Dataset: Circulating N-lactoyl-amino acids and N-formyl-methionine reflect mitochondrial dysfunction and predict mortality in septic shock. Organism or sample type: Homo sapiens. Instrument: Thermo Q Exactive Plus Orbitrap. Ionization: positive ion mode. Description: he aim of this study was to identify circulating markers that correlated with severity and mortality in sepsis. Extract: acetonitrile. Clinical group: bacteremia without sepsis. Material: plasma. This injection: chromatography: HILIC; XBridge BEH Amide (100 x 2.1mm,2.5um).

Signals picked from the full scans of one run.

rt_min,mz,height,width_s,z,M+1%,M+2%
2.29,177.066,7.3e5,16,-,-,-
2.29,329.183,3.2e5,16,-,-,-
2.29,329.252,3.1e5,23,-,-,-
2.29,130.086,3.0e5,17,-,-,-
2.29,279.123,1.4e5,13,-,-,-
2.29,295.123,1.2e5,13,-,-,-
2.29,130.065,1.2e5,23,-,-,-
2.29,508.340,7.7e4,12,-,-,-
2.29,455.296,7.4e4,21,-,-,-
2.29,339.191,6.1e4,16,-,-,-
2.29,251.150,5.1e4,7,-,-,-
2.29,462.202,4.9e4,13,-,-,-
2.31,268.205,1.0e5,15,-,-,-
2.31,102.128,9.9e4,63,-,-,-
2.31,94.065,9.2e4,18,-,-,-
2.31,345.158,5.2e4,13,-,-,-
2.33,136.039,1.4e6,11,1,8,-
2.33,542.322,4.0e5,24,1,33,-
2.33,124.076,3.2e5,12,-,-,-
2.33,116.071,3.0e5,13,-,-,-
2.33,508.376,2.1e5,18,1,35,-
2.33,337.176,1.7e5,17,-,-,-
2.33,496.310,1.6e5,10,-,-,-
2.33,496.302,1.6e5,13,-,-,-
2.33,269.059,1.6e5,17,-,-,-
2.33,554.393,1.6e5,12,1,28,-
2.33,162.055,1.5e5,21,-,-,-
2.33,154.086,1.3e5,17,-,-,-
2.33,153.074,8.7e4,10,-,-,-
2.33,199.181,6.2e4,57,-,-,-
2.33,147.055,5.4e4,17,-,-,-
2.33,427.280,5.4e4,7,-,-,-
2.33,159.113,5.1e4,13,-,-,-
2.35,328.248,1.5e6,21,-,-,-
2.35,518.322,1.3e6,20,1,26,-
2.35,175.048,9.4e5,11,1,8,-
2.35,154.050,7.2e5,11,1,8,-
2.35,241.093,5.8e5,13,1,11,-
2.35,259.177,3.5e5,12,1,14,-
2.35,534.295,2.3e5,18,-,-,-
2.35,223.105,1.9e5,16,-,-,-
2.35,218.150,1.8e5,11,-,-,-
2.35,104.992,1.6e5,16,-,-,-
2.35,339.236,1.4e5,24,-,-,-
2.35,127.087,1.4e5,12,-,-,-
2.35,306.189,1.4e5,12,-,-,-
2.35,123.092,1.3e5,12,-,-,-
2.35,412.306,1.2e5,24,1,28,-
2.35,269.188,8.7e4,12,-,-,-
2.35,246.181,8.3e4,12,-,-,-
2.35,172.072,7.8e4,58,-,-,-
2.35,141.102,7.5e4,12,-,-,-
2.35,181.105,7.3e4,13,-,-,-
2.35,108.044,7.3e4,11,-,-,-
2.35,558.296,6.6e4,13,-,-,-
2.35,191.022,5.6e4,9,-,-,-
2.35,144.102,5.6e4,15,-,-,-
2.35,434.327,5.1e4,13,-,-,-
2.37,151.062,2.0e5,10,-,-,-
2.37,224.067,8.9e4,11,-,-,-
2.37,178.036,4.8e4,50,-,-,-
2.39,160.097,1.4e6,11,1,9,-
2.39,263.075,6.3e4,12,-,-,-
2.39,178.069,6.0e4,15,-,-,-
2.41,478.293,9.7e5,23,1,26,-
2.41,305.186,7.9e5,13,-,-,-
2.41,502.293,7.6e5,26,1,28,-
2.41,338.232,7.4e5,22,-,-,-
2.41,180.102,6.5e5,16,-,-,-
2.41,386.290,4.6e5,30,1,24,-
2.41,482.324,4.0e5,24,-,-,-
2.41,595.349,3.8e5,16,1,38,8
2.41,454.293,3.4e5,23,-,-,-
2.41,480.309,3.0e5,22,-,-,-
2.41,274.184,2.9e5,21,-,-,-
2.41,468.309,2.8e5,25,-,-,-
2.41,194.081,2.7e5,15,-,-,-
2.41,593.333,2.3e5,27,1,42,-
2.41,363.239,2.3e5,17,1,22,-
2.41,327.168,2.0e5,18,-,-,-
2.41,448.306,2.0e5,32,1,29,-
2.41,251.078,1.5e5,7,-,-,-
2.41,148.097,1.4e5,10,-,-,-
2.41,84.044,1.3e5,32,-,-,-
2.41,144.982,1.2e5,22,-,-,-
2.41,313.085,1.1e5,16,-,-,-
2.41,176.071,1.1e5,15,-,-,-
2.41,311.070,1.1e5,17,-,-,-
2.41,500.275,1.1e5,20,-,-,-
2.41,453.344,1.1e5,13,-,-,-
2.41,137.046,9.8e4,9,-,-,-
2.41,238.107,8.8e4,18,-,-,-
2.41,134.081,8.3e4,7,-,-,-
2.41,290.173,8.3e4,12,-,-,-
2.41,102.055,8.1e4,18,-,-,-
2.41,147.077,8.0e4,11,-,-,-
2.41,131.049,7.5e4,20,-,-,-
2.41,617.331,7.2e4,17,1,41,-
2.41,235.174,7.1e4,9,-,-,-
2.41,333.052,7.0e4,13,-,-,-
2.41,524.275,6.9e4,17,-,-,-
2.41,253.144,6.9e4,9,-,-,-
2.41,279.170,6.6e4,16,-,-,-
2.41,273.060,5.6e4,10,-,-,-
2.41,395.229,5.6e4,13,-,-,-
2.41,106.086,5.5e4,5,-,-,-
2.41,276.199,5.3e4,10,-,-,-
2.41,436.194,5.2e4,11,-,-,-
2.43,293.186,2.6e5,16,1,18,-
2.43,129.066,2.3e5,9,-,-,-
2.43,112.051,2.0e5,7,-,-,-
2.43,95.024,1.8e5,9,-,-,-
2.43,586.304,1.6e5,15,1,35,-
2.43,375.235,1.1e5,33,-,-,-
2.43,142.086,1.1e5,27,-,-,-
2.43,335.160,8.8e4,53,-,-,-
2.43,504.276,7.7e4,32,1,44,-
2.43,360.101,7.6e4,24,-,-,-
2.43,270.043,7.0e4,18,-,-,-
2.43,558.247,6.9e4,14,-,-,-
2.43,157.097,6.0e4,11,-,-,-
2.43,146.980,5.8e4,16,-,-,-
2.45,109.032,4.1e5,6,-,-,-
2.45,145.097,3.9e5,11,-,-,-
2.45,128.071,1.1e5,12,-,-,-
2.45,314.218,8.5e4,16,-,-,-
2.45,370.205,6.3e4,24,-,-,-
2.45,163.123,6.0e4,14,-,-,-
2.45,319.129,5.2e4,18,-,-,-
2.48,129.102,1.9e5,9,-,-,-
2.48,141.004,6.8e4,11,-,-,-
2.50,101.107,5.1e4,7,-,-,-
2.52,96.044,2.1e5,13,-,-,-
2.52,574.316,1.8e5,7,1,27,-
2.52,476.348,1.7e5,7,1,34,-
2.52,167.056,1.1e5,14,-,-,-
2.52,194.134,9.7e4,14,-,-,-
2.54,172.040,4.3e5,4,-,-,-
2.54,453.210,6.2e4,12,-,-,-
2.56,167.079,5.5e5,11,1,7,-
2.56,365.157,6.0e4,11,-,-,-
2.56,481.262,5.6e4,12,-,-,-
2.56,497.236,5.6e4,11,-,-,-
2.56,343.142,5.2e4,12,-,-,-
2.58,302.233,5.8e5,20,1,19,-
2.58,393.210,1.2e5,11,-,-,-
2.58,349.183,1.0e5,11,-,-,-
2.58,437.236,9.2e4,11,-,-,-
2.58,409.183,8.3e4,11,-,-,-
2.60,102.066,6.9e5,11,1,4,-
2.60,384.274,2.9e5,28,1,21,-
2.62,167.093,4.5e5,4,-,-,-
2.62,336.217,4.3e5,18,1,21,-
2.62,615.294,2.6e5,13,1,30,-
2.62,615.316,1.2e5,12,1,39,-
2.62,326.196,1.1e5,20,-,-,-
2.62,537.251,7.5e4,31,-,-,-
2.62,122.069,7.3e4,9,-,-,-
2.62,195.116,5.3e4,12,-,-,-
2.62,85.040,5.0e4,54,-,-,-
2.64,199.083,1.3e6,12,1,7,-
2.64,356.243,2.6e5,26,1,21,-
2.64,188.014,2.0e5,10,-,-,-
2.64,237.038,1.5e5,12,-,-,-
2.64,90.037,1.3e5,12,-,-,-
2.64,132.048,1.2e5,12,-,-,-
2.64,230.140,7.5e4,57,-,-,-
2.64,302.163,6.9e4,26,-,-,-
2.64,533.326,6.4e4,27,-,-,-
2.64,519.239,6.0e4,18,1,34,-
2.64,470.288,5.3e4,27,-,-,-
2.66,221.065,4.7e5,12,1,7,-
2.66,85.028,1.8e5,13,-,-,-
2.66,361.219,1.6e5,29,1,27,-
2.66,201.123,8.1e4,16,-,-,-
2.66,113.071,7.4e4,13,-,-,-
2.66,108.048,6.6e4,12,-,-,-
2.68,171.088,2.7e5,12,-,-,-
2.68,211.119,1.7e5,12,-,-,-
2.68,180.088,8.4e4,12,-,-,-
2.68,208.112,8.3e4,13,-,-,-
2.68,382.259,5.6e4,34,-,-,-
2.70,167.093,1.2e6,11,1,9,-
2.70,116.071,2.9e5,13,-,-,-
2.70,303.171,2.0e5,40,1,20,-
2.70,327.232,7.2e4,29,-,-,-
2.70,343.209,5.1e4,31,-,-,-
2.72,267.078,1.6e5,12,-,-,-
2.72,139.050,5.0e4,11,-,-,-
2.74,432.311,1.4e6,32,1,28,4
2.74,358.259,1.0e6,24,1,21,2
2.74,74.096,1.0e6,69,1,5,-
2.74,300.217,5.1e5,21,1,17,-
2.74,85.028,2.2e5,7,-,-,-
2.74,467.348,2.2e5,32,1,36,-
2.74,330.228,1.5e5,21,-,-,-
2.74,452.328,1.2e5,32,-,-,-
2.74,289.253,7.4e4,33,-,-,-
2.74,209.065,5.5e4,12,-,-,-
2.76,572.289,6.7e5,31,1,33,6
